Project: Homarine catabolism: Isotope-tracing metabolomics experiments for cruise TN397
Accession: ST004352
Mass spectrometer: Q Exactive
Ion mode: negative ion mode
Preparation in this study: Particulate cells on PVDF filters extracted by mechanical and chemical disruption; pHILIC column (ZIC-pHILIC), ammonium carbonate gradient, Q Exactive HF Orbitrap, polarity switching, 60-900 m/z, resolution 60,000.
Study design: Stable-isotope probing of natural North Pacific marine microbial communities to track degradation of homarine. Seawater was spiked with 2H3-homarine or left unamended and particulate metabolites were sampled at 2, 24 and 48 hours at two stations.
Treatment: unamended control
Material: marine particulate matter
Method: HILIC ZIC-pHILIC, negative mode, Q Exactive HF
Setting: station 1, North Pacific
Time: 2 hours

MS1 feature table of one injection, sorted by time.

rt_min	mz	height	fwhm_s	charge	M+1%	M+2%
11.62	170.9962	6.4e4	37	-	-	-
11.62	318.0960	6.3e4	14	-	-	-
11.63	134.9596	2.0e5	94	-	-	-
11.63	104.0342	1.4e5	7	-	-	-
11.65	173.9568	3.0e5	34	1	16	-
11.65	78.9657	7.9e4	21	-	-	-
11.65	174.8891	6.8e4	5	-	-	-
11.65	183.0670	6.1e4	33	-	-	-
11.65	228.0697	4.9e4	15	-	-	-
11.66	120.0557	4.3e5	85	-	-	-
11.66	118.0400	3.4e5	7	-	-	-
11.66	232.9245	2.8e5	20	-	-	-
11.66	159.0668	2.7e5	7	-	-	-
11.66	96.9837	1.8e5	30	-	-	-
11.66	186.0779	1.8e5	15	-	-	-
11.66	255.2331	1.5e5	200	-	-	-
11.66	209.9338	1.4e5	19	-	-	-
11.66	189.0776	1.3e5	13	-	-	-
11.66	177.0776	1.3e5	9	-	-	-
11.66	187.0619	1.1e5	18	-	-	-
11.66	133.0397	1.1e5	14	-	-	-
11.66	108.0556	1.1e5	8	-	-	-
11.66	119.0604	9.0e4	19	-	-	-
11.66	185.0826	8.1e4	29	-	-	-
11.66	158.0464	7.8e4	21	-	-	-
11.66	202.0730	7.7e4	9	-	-	-
11.66	123.0190	7.2e4	47	-	-	-
11.66	201.0777	7.1e4	24	-	-	-
11.66	162.0778	6.9e4	21	-	-	-
11.66	177.0404	6.0e4	16	-	-	-
11.66	210.0782	5.7e4	32	-	-	-
11.66	94.0035	5.4e4	24	-	-	-
11.66	80.0106	5.2e4	33	-	-	-
11.66	93.0002	5.1e4	5	-	-	-
11.66	94.9627	4.7e4	17	-	-	-
11.68	145.0511	5.9e5	7	-	-	-
11.68	105.0447	3.8e5	25	-	-	-
11.68	148.0508	3.5e5	68	-	-	-
11.68	122.0349	3.3e5	21	-	-	-
11.68	107.0433	3.1e5	59	-	-	-
11.68	286.9122	2.6e5	18	-	-	-
11.68	147.0291	1.8e5	8	-	-	-
11.68	181.0136	1.8e5	8	-	-	-
11.68	108.0192	1.7e5	7	-	-	-
11.68	149.0460	1.4e5	7	-	-	-
11.68	144.0558	1.3e5	8	-	-	-
11.68	288.9092	1.0e5	12	-	-	-
11.68	172.0622	1.0e5	8	-	-	-
11.68	119.0240	9.8e4	10	-	-	-
11.68	155.9462	8.6e4	23	-	-	-
11.68	166.0614	7.4e4	29	-	-	-
11.68	164.0822	7.2e4	10	-	-	-
11.68	156.9431	6.4e4	41	-	-	-
11.68	156.0558	6.3e4	21	-	-	-
11.68	136.9571	5.5e4	11	-	-	-
11.68	151.0504	5.3e4	5	-	-	-
11.68	259.0132	5.0e4	6	-	-	-
11.68	178.0616	4.8e4	21	-	-	-
11.70	82.0287	4.4e5	78	-	-	-
11.70	174.9541	2.2e5	14	-	-	-
11.70	310.9023	1.6e5	13	-	-	-
11.70	84.0192	1.2e5	15	-	-	-
11.70	194.9054	1.1e5	39	-	-	-
11.70	152.0457	9.5e4	7	-	-	-
11.70	77.9684	8.8e4	21	-	-	-
11.70	135.0667	7.3e4	8	-	-	-
11.70	165.0774	7.0e4	78	-	-	-
11.70	212.9374	5.3e4	18	-	-	-
11.71	82.0399	5.6e5	87	-	-	-
11.71	90.0086	2.3e5	5	-	-	-
11.71	138.0663	1.7e5	62	-	-	-
11.71	96.0556	1.6e5	24	-	-	-
11.71	137.0347	1.2e5	24	-	-	-
11.71	173.0826	1.1e5	7	-	-	-
11.71	130.9563	1.0e5	20	-	-	-
11.71	150.0300	7.2e4	20	-	-	-
11.71	346.0561	6.8e4	29	-	-	-
11.73	210.9313	5.2e5	19	-	-	-
11.73	124.0506	2.3e5	22	-	-	-
11.73	198.0782	1.2e5	7	-	-	-
11.73	89.0134	1.2e5	7	-	-	-
11.73	161.0825	7.8e4	37	-	-	-
11.73	292.8918	7.0e4	13	-	-	-
11.73	191.0564	5.9e4	36	-	-	-
11.73	137.0459	5.7e4	24	-	-	-
11.74	194.9964	9.7e4	16	-	-	-
11.76	320.0114	1.2e5	13	-	-	-
11.76	61.0051	1.0e5	14	-	-	-
11.77	128.0343	5.4e5	18	-	-	-
11.77	186.0253	1.4e5	20	-	-	-
11.77	132.9932	7.0e4	9	-	-	-
11.77	174.0666	6.0e4	63	-	-	-
11.79	131.0354	3.1e5	7	-	-	-
11.79	235.9534	1.1e5	10	-	-	-
11.79	216.0888	9.4e4	12	-	-	-
11.79	142.0401	5.9e4	9	-	-	-
11.79	85.0396	4.7e4	9	-	-	-
11.80	61.1154	2.9e5	18	-	-	-
11.80	214.0784	7.8e4	28	-	-	-
11.82	61.0359	1.5e5	16	-	-	-
11.82	168.0271	1.1e5	19	-	-	-
11.82	61.0084	5.5e4	7	-	-	-
11.82	211.0374	5.3e4	5	-	-	-
11.84	61.0368	1.0e5	20	-	-	-
11.84	237.1243	9.1e4	48	-	-	-
11.84	117.0910	6.6e4	73	-	-	-
11.87	122.0348	2.1e5	6	-	-	-
11.87	61.0271	9.6e4	10	-	-	-
11.87	135.9700	5.7e4	65	-	-	-
11.87	315.0686	5.1e4	13	-	-	-
11.87	93.0002	4.6e4	6	-	-	-
11.88	317.0550	5.4e5	15	1	12	-
11.88	61.0006	5.4e5	107	-	-	-
11.90	82.9598	7.2e4	35	-	-	-
11.90	171.1384	5.5e4	25	-	-	-
11.90	226.9236	4.8e4	5	-	-	-
11.91	115.0058	5.3e4	25	-	-	-
11.91	134.8937	4.7e4	9	-	-	-
11.94	131.0340	3.3e5	20	-	-	-
11.96	61.0021	1.8e5	8	-	-	-
11.96	116.9275	1.6e5	86	-	-	-
11.96	100.9845	1.3e5	86	-	-	-
11.96	61.0268	1.0e5	11	-	-	-
11.97	170.9962	6.4e4	33	-	-	-
11.99	122.0348	2.4e5	5	-	-	-
11.99	113.0234	4.7e4	18	-	-	-
12.00	61.0174	3.8e5	17	-	-	-
12.00	87.0440	3.0e5	194	-	-	-
12.00	151.0505	5.1e4	12	-	-	-
12.00	204.0886	4.8e4	26	-	-	-
12.05	110.0349	2.8e5	126	-	-	-
12.05	65.9974	2.3e5	40	-	-	-
12.05	84.0272	7.7e4	61	-	-	-
12.05	104.0243	7.4e4	60	-	-	-
12.05	164.0822	6.6e4	14	-	-	-
12.05	210.0782	6.4e4	16	-	-	-
12.05	61.2216	4.9e4	6	-	-	-
12.07	342.1124	7.9e4	11	-	-	-
12.07	215.0094	5.0e4	6	-	-	-
12.10	150.9372	5.2e4	6	-	-	-
12.11	377.0859	1.0e5	11	-	-	-
12.11	131.0816	6.3e4	9	-	-	-
12.11	257.9391	5.2e4	18	-	-	-
12.13	122.0349	3.7e5	15	-	-	-
12.13	76.9868	3.0e5	6	-	-	-
12.13	73.0157	6.8e4	119	-	-	-
12.13	160.0618	6.6e4	26	-	-	-
12.13	79.0290	4.9e4	12	-	-	-
12.14	341.1091	3.8e5	11	-	-	-
12.14	98.0236	1.9e5	149	-	-	-
12.14	146.0544	4.6e4	21	-	-	-
12.16	61.0271	9.2e4	25	-	-	-
12.17	174.0876	4.7e4	8	-	-	-
12.19	135.0302	6.1e4	22	-	-	-
12.19	94.0035	5.9e4	67	-	-	-
12.19	183.0671	5.3e4	15	-	-	-
12.23	184.0622	6.2e4	36	-	-	-
12.23	159.0294	4.8e4	32	-	-	-
12.25	88.0393	1.5e5	14	-	-	-
12.27	200.0938	5.0e4	28	-	-	-
12.27	115.0026	4.9e4	25	-	-	-
12.27	225.0891	4.8e4	18	-	-	-
12.28	61.0014	2.3e5	7	-	-	-
12.30	135.0667	9.4e4	10	-	-	-
12.30	133.0591	7.3e4	70	-	-	-
12.30	164.0822	6.1e4	22	-	-	-
12.30	79.0290	5.6e4	10	-	-	-
12.30	162.0777	5.6e4	47	-	-	-
12.31	215.0095	5.0e4	9	-	-	-
12.33	172.0096	6.7e4	14	-	-	-
12.34	150.9373	4.7e4	30	-	-	-
12.36	122.0348	2.7e5	6	-	-	-
12.36	150.0300	6.2e4	20	-	-	-
12.36	137.0460	6.1e4	14	-	-	-
12.36	68.0242	4.7e4	20	-	-	-
12.37	131.0354	3.0e5	51	-	-	-
12.37	156.0559	5.6e4	26	-	-	-
12.37	107.0370	5.4e4	5	-	-	-
12.37	201.0778	5.2e4	37	-	-	-
12.37	95.0603	4.8e4	17	-	-	-
12.39	101.0345	7.0e4	13	-	-	-
12.40	115.0291	5.3e4	17	-	-	-
12.40	174.0778	5.1e4	29	-	-	-
12.42	61.0173	5.2e5	5	-	-	-
12.42	165.0186	1.3e5	13	-	-	-
12.45	61.0031	8.0e4	14	-	-	-
12.47	61.0269	8.3e4	14	-	-	-
12.51	112.0393	5.0e4	55	-	-	-
12.54	82.0399	4.8e5	24	-	-	-
12.56	95.9790	5.1e5	51	-	-	-
12.56	110.0237	5.7e4	86	-	-	-
12.56	212.9374	4.9e4	38	-	-	-
12.57	61.0165	6.0e5	4	-	-	-
12.59	174.0666	5.1e4	55	-	-	-
12.61	61.0017	1.5e5	7	-	-	-
12.64	129.0183	7.7e4	18	-	-	-
12.67	73.0283	2.5e5	208	-	-	-
12.68	147.0290	4.6e5	14	-	-	-
12.73	61.0173	4.6e5	6	-	-	-
12.74	122.0349	2.8e5	26	-	-	-
12.74	107.0240	2.3e5	51	-	-	-
12.76	99.0076	5.8e4	23	-	-	-
12.76	150.0300	5.6e4	31	-	-	-
12.76	191.0933	5.1e4	37	-	-	-
12.78	61.2215	4.6e4	8	-	-	-
12.79	145.0133	1.0e5	15	-	-	-
12.79	92.0324	5.5e4	19	-	-	-
12.79	113.0232	5.0e4	8	-	-	-
12.81	132.0557	6.2e5	6	-	-	-
12.81	98.0348	8.3e4	18	-	-	-
12.81	120.0192	7.2e4	41	-	-	-
12.81	191.0567	5.9e4	7	-	-	-
12.82	129.0295	8.1e4	36	-	-	-
12.84	191.9750	4.9e4	41	-	-	-
12.85	61.0270	8.6e4	17	-	-	-
12.87	107.0356	5.8e5	5	-	-	-
12.87	132.9833	3.3e5	45	-	-	-
12.87	101.0233	1.4e5	63	-	-	-
12.87	157.0113	8.4e4	41	-	-	-
12.88	122.0348	2.4e5	5	-	-	-
12.88	112.0141	5.3e4	52	-	-	-
12.88	79.0289	4.6e4	13	-	-	-
12.90	61.0015	2.2e5	7	-	-	-
12.90	210.0591	1.0e5	12	-	-	-
12.90	129.0911	9.9e4	113	-	-	-
12.90	214.0804	8.9e4	46	-	-	-
12.90	170.9962	4.9e4	6	-	-	-
12.91	61.0359	1.1e5	16	-	-	-
12.93	87.0188	8.7e4	39	-	-	-
12.93	61.0041	7.5e4	21	-	-	-
12.93	61.0430	5.7e4	15	-	-	-
12.95	61.0174	4.1e5	10	-	-	-
12.95	211.9120	6.6e4	6	-	-	-
12.95	119.0604	5.0e4	24	-	-	-
12.95	212.2353	4.7e4	12	-	-	-
12.96	160.0620	5.6e4	26	-	-	-
12.99	146.0450	4.7e4	7	-	-	-
13.01	177.0398	1.2e5	16	-	-	-
13.04	61.0047	7.1e4	21	-	-	-
13.05	143.1068	1.6e5	134	-	-	-
13.07	91.0389	5.3e4	122	-	-	-
13.08	132.9833	3.4e5	23	-	-	-
13.08	61.0270	9.0e4	20	-	-	-
13.16	117.0910	5.4e4	55	-	-	-
13.18	91.0209	2.3e5	159	-	-	-
13.18	142.9798	4.7e4	16	-	-	-
13.21	122.0348	1.8e5	12	-	-	-
13.21	161.0825	6.7e4	23	-	-	-
13.21	205.1594	6.7e4	6	-	-	-
13.21	201.0776	5.2e4	8	-	-	-
13.22	228.0697	5.6e4	91	-	-	-
13.22	107.0371	5.3e4	8	-	-	-
13.22	113.0232	4.6e4	21	-	-	-
13.24	91.0290	6.3e5	6	-	-	-
13.24	175.0241	4.0e5	11	1	8	-
13.24	133.0591	6.2e4	29	-	-	-
13.25	107.0239	1.5e5	18	-	-	-
13.27	165.0186	4.7e5	11	1	11	-
13.27	100.9845	1.2e5	118	-	-	-
13.27	206.9520	1.0e5	30	-	-	-
13.35	107.0370	5.7e4	19	-	-	-
13.36	89.0232	2.3e5	18	-	-	-
13.36	120.0192	5.2e4	21	-	-	-
13.36	68.0242	5.1e4	15	-	-	-
13.39	115.0502	4.8e4	25	-	-	-
13.41	115.0026	9.2e4	29	-	-	-
13.42	103.0025	3.9e5	11	-	-	-
13.44	122.0349	2.5e5	15	-	-	-
13.44	164.0457	6.0e4	12	-	-	-
13.44	165.0773	4.7e4	13	-	-	-
13.47	133.9841	1.2e5	106	-	-	-
13.52	61.0268	7.7e4	17	-	-	-
13.52	152.9855	7.0e4	11	-	-	-
13.55	140.9646	1.2e5	123	-	-	-
13.56	171.1383	4.7e4	58	-	-	-
13.58	61.0010	4.3e5	13	-	-	-
13.63	122.0348	3.0e5	6	-	-	-
13.63	225.0891	6.2e4	7	-	-	-
13.63	156.0558	6.0e4	7	-	-	-
13.63	94.0035	5.8e4	10	-	-	-
13.63	160.0620	5.4e4	32	-	-	-
13.63	151.0504	5.1e4	22	-	-	-
13.70	215.0095	4.6e4	20	-	-	-
13.75	150.9585	5.2e4	18	-	-	-
13.78	61.0174	4.7e5	13	-	-	-
13.78	122.0349	2.4e5	9	-	-	-
13.79	148.9610	2.4e5	102	-	-	-
13.79	289.0333	7.4e4	31	-	-	-
13.79	174.0665	5.6e4	7	-	-	-
13.81	108.0556	1.0e5	13	-	-	-
13.81	112.0141	5.7e4	23	-	-	-
13.81	164.0822	5.2e4	72	-	-	-
13.84	61.0269	9.8e4	19	-	-	-
13.86	158.0464	5.7e4	32	-	-	-
13.89	157.0113	6.3e4	84	-	-	-
13.89	94.0399	4.6e4	4	-	-	-
13.90	61.0012	3.5e5	20	-	-	-
13.93	61.0103	4.9e4	9	-	-	-
13.95	132.9833	4.0e5	41	-	-	-
13.95	76.9902	3.0e5	131	-	-	-
13.96	75.9934	2.7e5	126	-	-	-
14.00	156.9423	6.5e4	21	-	-	-
14.03	61.0174	5.0e5	8	-	-	-
14.03	91.0209	2.3e5	51	-	-	-
14.04	115.0389	1.1e5	68	-	-	-
14.04	172.9762	1.0e5	18	-	-	-
14.04	107.0370	5.8e4	21	-	-	-
14.06	68.0129	5.3e5	24	-	-	-
14.06	82.0399	5.2e5	58	-	-	-
14.06	82.0286	4.4e5	19	-	-	-
14.06	200.9860	5.4e4	7	-	-	-
14.06	256.9466	4.7e4	35	-	-	-
14.11	89.0133	1.4e5	9	-	-	-
14.11	151.0616	7.3e4	20	-	-	-
14.11	192.9719	7.0e4	72	-	-	-
14.11	174.0778	6.6e4	23	-	-	-
14.11	219.0508	5.5e4	6	-	-	-
14.12	95.0239	4.3e5	12	-	-	-
14.12	190.9742	1.4e5	77	-	-	-
14.12	158.0715	6.0e4	12	-	-	-
14.12	84.0443	5.5e4	20	-	-	-
14.15	93.0334	2.9e5	201	-	-	-
14.17	81.0446	5.1e5	26	-	-	-
14.17	134.0714	1.5e5	10	-	-	-
14.17	173.0462	1.1e5	23	-	-	-
14.17	165.0774	1.1e5	11	-	-	-
14.17	135.0667	9.5e4	20	-	-	-
14.17	191.0932	9.1e4	11	-	-	-
14.17	213.0893	8.2e4	7	-	-	-
14.17	200.0938	8.1e4	16	-	-	-
14.17	164.0821	7.8e4	17	-	-	-
14.17	117.0447	7.3e4	25	-	-	-
14.17	147.0303	6.8e4	23	-	-	-
14.17	146.0544	6.8e4	30	-	-	-
14.17	191.0569	6.5e4	14	-	-	-
14.17	94.0399	6.3e4	27	-	-	-
14.17	137.0540	5.5e4	26	-	-	-
14.17	149.0824	5.0e4	5	-	-	-
14.17	93.0276	4.8e4	11	-	-	-
14.18	105.0447	6.1e5	27	-	-	-
14.18	99.0188	3.1e5	35	-	-	-
14.18	125.0346	2.2e5	13	-	-	-
14.18	96.0079	1.5e5	21	-	-	-
14.18	202.0730	1.3e5	10	-	-	-
14.18	160.0621	1.0e5	8	-	-	-
14.18	142.0401	9.1e4	7	-	-	-
14.18	210.0781	7.9e4	19	-	-	-
14.18	176.0823	6.5e4	20	-	-	-
14.18	126.0298	6.2e4	22	-	-	-
14.18	85.0395	5.2e4	31	-	-	-
14.18	205.0727	5.0e4	22	-	-	-
14.18	99.0552	4.6e4	11	-	-	-
14.22	189.0777	1.7e5	20	-	-	-
14.22	198.0781	1.6e5	18	-	-	-
14.22	166.0614	1.2e5	11	-	-	-
14.22	138.0299	1.1e5	11	-	-	-
14.22	127.0503	9.7e4	15	-	-	-
14.22	184.0623	9.2e4	19	-	-	-
14.22	216.0889	8.7e4	19	-	-	-
14.22	119.0604	8.7e4	26	-	-	-
14.22	150.0300	8.1e4	31	-	-	-
14.22	97.9720	8.0e4	20	-	-	-
14.22	156.0558	7.5e4	20	-	-	-
14.22	179.0565	6.9e4	30	-	-	-
14.22	188.0573	6.7e4	22	-	-	-
14.22	154.0613	6.2e4	15	-	-	-
14.22	204.0887	5.5e4	16	-	-	-
14.22	125.0710	5.2e4	15	-	-	-
14.22	122.0713	4.8e4	12	-	-	-
14.22	115.0502	4.7e4	33	-	-	-
14.23	81.0446	5.7e5	4	-	-	-
14.23	97.0396	3.6e5	28	-	-	-
14.23	113.0345	2.0e5	17	-	-	-
14.23	104.0243	1.4e5	8	-	-	-
14.23	94.0287	1.4e5	29	-	-	-
14.23	152.0457	1.2e5	14	-	-	-
14.23	164.0457	1.0e5	17	-	-	-
14.23	137.0459	1.0e5	20	-	-	-
14.23	185.0826	9.8e4	12	-	-	-
14.23	183.0670	8.0e4	23	-	-	-
14.23	178.0615	7.9e4	22	-	-	-
14.23	116.0342	7.5e4	11	-	-	-
14.23	148.0619	7.0e4	22	-	-	-
14.23	203.0933	6.5e4	12	-	-	-
14.23	200.0574	6.4e4	17	-	-	-
14.23	193.0726	5.8e4	11	-	-	-
14.23	141.0296	5.3e4	12	-	-	-
14.23	91.0389	5.0e4	18	-	-	-
14.23	93.0446	4.9e4	14	-	-	-
14.23	96.0443	4.8e4	8	-	-	-
14.25	76.9902	3.2e5	16	-	-	-
14.25	115.0057	4.8e4	13	-	-	-
14.26	115.0291	6.9e4	19	-	-	-
14.28	143.1068	1.4e5	74	-	-	-
14.28	134.9809	1.3e5	85	-	-	-
14.28	83.9930	5.0e4	6	-	-	-
14.29	61.9981	1.2e5	23	-	-	-
14.31	174.0666	1.0e5	18	-	-	-
14.31	225.0891	7.0e4	44	-	-	-
14.31	191.9750	6.4e4	59	-	-	-
